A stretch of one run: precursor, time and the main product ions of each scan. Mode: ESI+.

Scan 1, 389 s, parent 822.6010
175.1316 100
233.1758 93
117.0875 86
195.1477 63
166.1248 35
108.0816 24
215.1632 23
291.2171 23
115.0716 20
99.0754 19

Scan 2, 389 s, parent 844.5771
844.5825 100
841.9138 24
842.2523 15
841.5737 10
175.1314 9
842.0922 8
842.5870 7
108.0821 6
157.1016 6
365.1403 6

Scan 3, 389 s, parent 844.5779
844.5793 100
841.9087 11
842.2477 10
841.5824 7
842.5972 6
101.0893 5
842.1183 4
117.0872 4
233.1779 4
842.3732 4

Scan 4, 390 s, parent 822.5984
175.1316 100
117.0870 95
233.1734 84
137.1012 69
262.1933 46
291.2167 35
166.1249 35
87.0382 29
99.0762 28
115.0730 27

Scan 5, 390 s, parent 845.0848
845.0792 100
843.5733 18
842.5946 8
841.5912 7
841.9142 7
157.1165 5
117.0867 4
842.2527 4
842.1180 3
175.1323 3

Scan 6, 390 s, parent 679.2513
365.1365 100
337.1038 33
366.1411 19
338.1099 11
247.8296 6
438.2880 5
186.1187 3
467.8126 3
313.2030 3
525.3512 3

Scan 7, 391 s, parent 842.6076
842.6121 100
233.1755 68
841.1025 62
117.0873 57
337.0997 53
839.6636 52
302.2148 50
175.1294 49
244.1612 45
186.1246 43

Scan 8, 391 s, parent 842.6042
842.6003 100
233.1731 55
175.1318 51
839.6479 46
679.4574 40
273.1949 36
389.2568 36
99.0769 34
157.0995 33
840.6732 31

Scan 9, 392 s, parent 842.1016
175.1273 100
233.1733 58
621.4191 37
447.2962 31
195.1483 27
525.3563 27
679.4519 27
108.0822 24
186.1269 24
215.1498 21

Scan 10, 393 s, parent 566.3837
291.1954 100
292.1990 24
249.1836 14
137.0581 12
276.2032 7
179.0686 6
138.0514 5
121.0609 4
291.1495 3
99.0734 3

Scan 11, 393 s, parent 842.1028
842.0999 100
839.6566 80
679.4642 53
101.0915 41
563.3809 40
117.0875 40
273.1890 32
108.0798 29
302.2067 29
137.1025 28

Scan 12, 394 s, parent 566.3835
291.1970 100
292.1959 13
249.1840 13
179.0678 10
135.0787 8
138.0503 6
337.1132 5
137.0582 4
428.2466 4
282.2789 3

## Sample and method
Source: Homo sapiens
Instrument: maXis
Study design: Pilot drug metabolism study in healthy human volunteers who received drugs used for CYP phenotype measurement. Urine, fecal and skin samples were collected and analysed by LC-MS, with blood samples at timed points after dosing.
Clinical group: healthy
Material: skin
Data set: DrugMetabolism
